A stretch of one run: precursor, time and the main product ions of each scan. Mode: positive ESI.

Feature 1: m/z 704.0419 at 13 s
'83.023','8'
'214.950','3'
'220.931','3'
'268.960','4'
'276.974','3'
'288.924','6'
'303.038','3'
'362.879','4'
'438.870','4'
'448.904','3'
'458.850','5'
'492.839','4'
'602.026','8'
'643.918','3'
'644.009','100'
'645.014','11'
'685.981','4'
'686.965','5'

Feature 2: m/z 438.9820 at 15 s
'80.947','13'
'140.900','4'
'198.855','5'
'207.014','3'
'222.884','5'
'225.038','5'
'242.928','3'
'254.816','4'
'256.820','8'
'260.813','5'
'261.011','6'
'293.988','5'
'381.022','21'
'382.023','5'
'383.014','6'
'396.992','6'
'403.005','100'
'404.013','6'

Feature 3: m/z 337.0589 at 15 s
'80.947','3'
'90.975','4'
'96.918','3'
'117.986','2'
'132.002','5'
'173.136','2'
'203.065','4'
'204.022','5'
'217.053','5'
'219.018','2'
'221.032','3'
'221.091','2'
'233.047','3'
'235.065','4'
'247.065','3'
'261.040','2'
'279.056','12'
'337.060','100'

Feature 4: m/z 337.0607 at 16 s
'132.004','2'
'138.052','2'
'147.024','1'
'160.032','1'
'175.045','2'
'178.008','2'
'203.075','4'
'204.024','15'
'217.052','1'
'221.086','2'
'233.051','2'
'235.062','1'
'247.065','2'
'261.044','2'
'279.055','10'
'280.055','3'
'293.074','2'
'337.061','100'

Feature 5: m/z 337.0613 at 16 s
'132.000','1'
'138.049','2'
'146.018','2'
'175.043','2'
'178.008','2'
'191.075','1'
'203.077','4'
'204.024','15'
'217.051','1'
'221.086','2'
'233.051','4'
'235.065','1'
'247.066','3'
'261.043','1'
'278.052','1'
'279.055','13'
'280.056','1'
'337.061','100'

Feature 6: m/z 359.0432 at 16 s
'80.950','1'
'104.991','1'
'135.000','1'
'138.050','2'
'146.025','1'
'160.034','1'
'178.061','1'
'197.092','1'
'199.989','6'
'204.028','4'
'255.035','3'
'257.041','3'
'269.045','17'
'270.055','1'
'287.021','1'
'301.031','6'
'315.053','5'
'359.044','100'

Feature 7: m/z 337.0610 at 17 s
'132.002','1'
'146.021','1'
'158.920','1'
'160.032','1'
'175.047','1'
'178.007','1'
'190.005','1'
'203.050','1'
'203.077','4'
'204.022','14'
'217.054','1'
'221.049','1'
'221.089','2'
'233.050','4'
'247.067','4'
'261.044','1'
'279.055','8'
'337.061','100'

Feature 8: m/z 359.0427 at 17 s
'103.014','2'
'134.019','2'
'175.048','2'
'177.025','1'
'180.901','1'
'199.988','3'
'202.953','2'
'204.023','7'
'255.027','4'
'257.047','3'
'269.047','18'
'271.034','2'
'271.062','3'
'287.059','3'
'301.036','5'
'315.053','3'
'343.073','2'
'359.042','100'

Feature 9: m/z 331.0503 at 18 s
'96.922','4'
'99.092','4'
'139.018','4'
'165.035','8'
'180.901','6'
'181.068','7'
'203.036','4'
'207.042','6'
'208.047','5'
'225.047','4'
'243.065','14'
'248.015','5'
'269.050','9'
'287.052','27'
'287.116','5'
'305.002','4'
'305.061','6'
'331.052','100'

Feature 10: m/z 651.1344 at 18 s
'203.049','4'
'269.044','4'
'315.079','100'
'316.083','17'
'317.084','2'
'337.059','3'
'353.026','3'
'359.042','68'
'360.043','7'
'403.000','2'
'472.986','3'
'651.138','29'

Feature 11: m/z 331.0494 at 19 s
'150.024','4'
'199.076','4'
'202.062','5'
'203.045','6'
'207.040','4'
'211.068','4'
'213.054','5'
'225.058','4'
'243.065','18'
'261.076','6'
'287.056','19'
'287.128','4'
'288.068','4'
'288.918','4'
'289.031','4'
'293.959','5'
'305.064','18'
'331.049','100'

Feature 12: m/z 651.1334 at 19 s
'269.044','5'
'315.080','100'
'316.081','10'
'317.082','4'
'337.060','3'
'359.041','61'
'360.048','10'
'361.043','4'
'375.006','5'
'381.016','3'
'403.008','8'
'438.983','3'
'633.991','2'
'651.140','28'

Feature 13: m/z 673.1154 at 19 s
'182.041','4'
'306.726','4'
'315.078','44'
'316.086','8'
'317.082','4'
'337.061','43'
'338.065','18'
'359.039','8'
'360.039','4'
'375.017','4'
'381.022','37'
'382.026','7'
'403.001','6'
'418.987','6'
'454.951','9'
'455.958','5'
'494.971','5'
'673.120','100'

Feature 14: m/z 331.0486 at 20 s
'152.020','4'
'164.935','3'
'186.029','4'
'199.071','3'
'207.052','4'
'225.052','10'
'230.049','3'
'241.049','6'
'250.951','3'
'269.045','16'
'273.056','3'
'287.050','18'
'288.998','3'
'289.036','3'
'305.063','15'
'306.069','5'
'329.190','4'
'331.052','100'

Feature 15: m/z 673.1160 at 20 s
'152.033','4'
'203.050','9'
'293.097','6'
'315.078','46'
'316.072','9'
'317.094','4'
'337.059','46'
'338.014','4'
'349.055','4'
'359.036','6'
'375.011','6'
'381.024','25'
'382.033','8'
'418.983','4'
'435.135','5'
'460.954','4'
'518.951','5'
'673.117','100'

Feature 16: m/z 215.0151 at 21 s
'86.097','6'
'123.052','5'
'127.022','3'
'174.984','6'
'183.011','11'
'189.091','3'
'192.999','17'
'194.994','5'
'209.029','6'
'215.016','100'

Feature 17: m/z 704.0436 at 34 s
'335.319','5'
'337.066','6'
'375.010','5'
'390.961','6'
'394.930','6'
'396.992','11'
'450.980','7'
'457.985','5'
'474.918','4'
'480.983','4'
'508.754','4'
'527.025','5'
'535.005','6'
'583.394','7'
'644.016','100'
'644.950','6'
'645.018','21'
'646.011','8'

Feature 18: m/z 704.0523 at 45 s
'360.043','4'
'385.940','3'
'448.928','3'
'520.917','3'
'530.255','4'
'603.437','3'
'624.776','3'
'641.902','3'
'643.663','4'
'643.943','4'
'644.013','100'
'644.258','6'
'644.401','6'
'645.019','13'
'646.014','4'

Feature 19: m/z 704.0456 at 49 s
'476.837','3'
'542.853','3'
'584.915','2'
'602.004','3'
'614.797','3'
'622.028','2'
'643.834','3'
'643.878','3'
'644.013','100'
'644.957','3'
'645.014','22'

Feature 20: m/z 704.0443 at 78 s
'83.022','4'
'399.952','3'
'436.904','2'
'596.758','3'
'616.911','2'
'643.774','3'
'644.013','100'
'645.009','16'
'646.051','4'
'648.681','2'

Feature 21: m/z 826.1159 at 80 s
'146.057','4'
'163.214','6'
'170.056','4'
'188.068','15'
'204.918','4'
'205.095','24'
'206.100','11'
'331.951','7'
'594.941','6'
'622.030','100'
'622.921','3'
'622.973','3'
'623.037','23'
'624.037','9'
'644.020','6'
'648.865','4'
'665.788','4'
'803.923','5'

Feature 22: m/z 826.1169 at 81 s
'188.066','16'
'188.087','7'
'205.069','10'
'205.093','11'
'220.190','3'
'229.920','4'
'249.063','5'
'318.960','4'
'462.816','5'
'558.004','3'
'613.826','3'
'622.028','100'
'622.982','5'
'623.028','22'
'630.949','3'
'659.873','3'
'673.966','3'
'684.984','3'

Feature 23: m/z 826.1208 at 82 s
'132.985','4'
'146.059','3'
'188.066','11'
'203.045','6'
'205.094','32'
'206.100','9'
'249.059','5'
'278.886','4'
'484.052','3'
'537.033','4'
'622.028','100'
'623.030','20'
'624.045','7'
'644.003','4'
'661.845','3'
'718.994','4'
'726.461','3'
'739.340','6'

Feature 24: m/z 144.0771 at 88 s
'83.019','3'
'91.056','8'
'116.050','6'
'117.074','7'
'135.005','6'
'144.080','100'

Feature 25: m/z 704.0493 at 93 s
'84.079','4'
'389.412','2'
'395.983','3'
'556.839','2'
'559.713','3'
'622.051','3'
'643.901','3'
'644.015','100'
'644.124','2'
'645.020','15'
'646.013','8'
'648.706','3'

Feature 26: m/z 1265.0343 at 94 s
'227.949','5'
'360.852','7'
'644.014','100'
'645.005','23'
'662.040','8'
'760.745','4'
'837.174','7'
'843.720','7'
'868.267','6'
'895.703','7'
'1002.807','10'
'1003.912','4'
'1022.626','4'
'1127.579','5'
'1142.692','4'
'1216.781','8'
'1221.812','5'

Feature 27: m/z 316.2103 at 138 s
'102.073','8'
'185.167','5'
'205.043','6'
'212.089','5'
'213.001','10'
'243.116','7'
'274.904','12'
'316.210','100'

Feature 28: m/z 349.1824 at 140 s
'159.012','9'
'183.825','11'
'218.072','9'
'220.937','11'
'288.920','7'
'323.019','6'
'327.997','10'
'343.035','5'
'349.180','100'

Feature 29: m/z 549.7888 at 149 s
'110.071','14'
'112.088','3'
'158.091','2'
'170.057','4'
'216.100','4'
'271.168','3'
'296.151','9'
'297.160','3'
'306.117','5'
'310.100','3'
'315.000','3'
'324.141','11'
'325.142','4'
'359.177','3'
'386.147','3'
'456.198','3'
'470.220','3'
'549.788','100'

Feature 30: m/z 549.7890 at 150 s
'110.034','3'
'110.069','12'
'159.091','10'
'174.137','3'
'175.114','3'
'189.090','3'
'279.128','3'
'288.121','4'
'296.149','13'
'314.991','5'
'324.146','10'
'357.142','5'
'430.911','3'
'456.022','3'
'475.976','4'
'540.782','6'
'544.202','3'
'549.788','100'

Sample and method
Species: Homo sapiens
Instrument: maXis
Preparation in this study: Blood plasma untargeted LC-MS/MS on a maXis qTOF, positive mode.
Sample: treatment: probe drugs (omeprazole, dextromethorphan, caffeine, midazolam); time: 480 min after dosing; clinical group: after antibiotics; material: blood plasma; method: LC-MS/MS positive mode maXis
Data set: INN - Drug Metabolism Blood
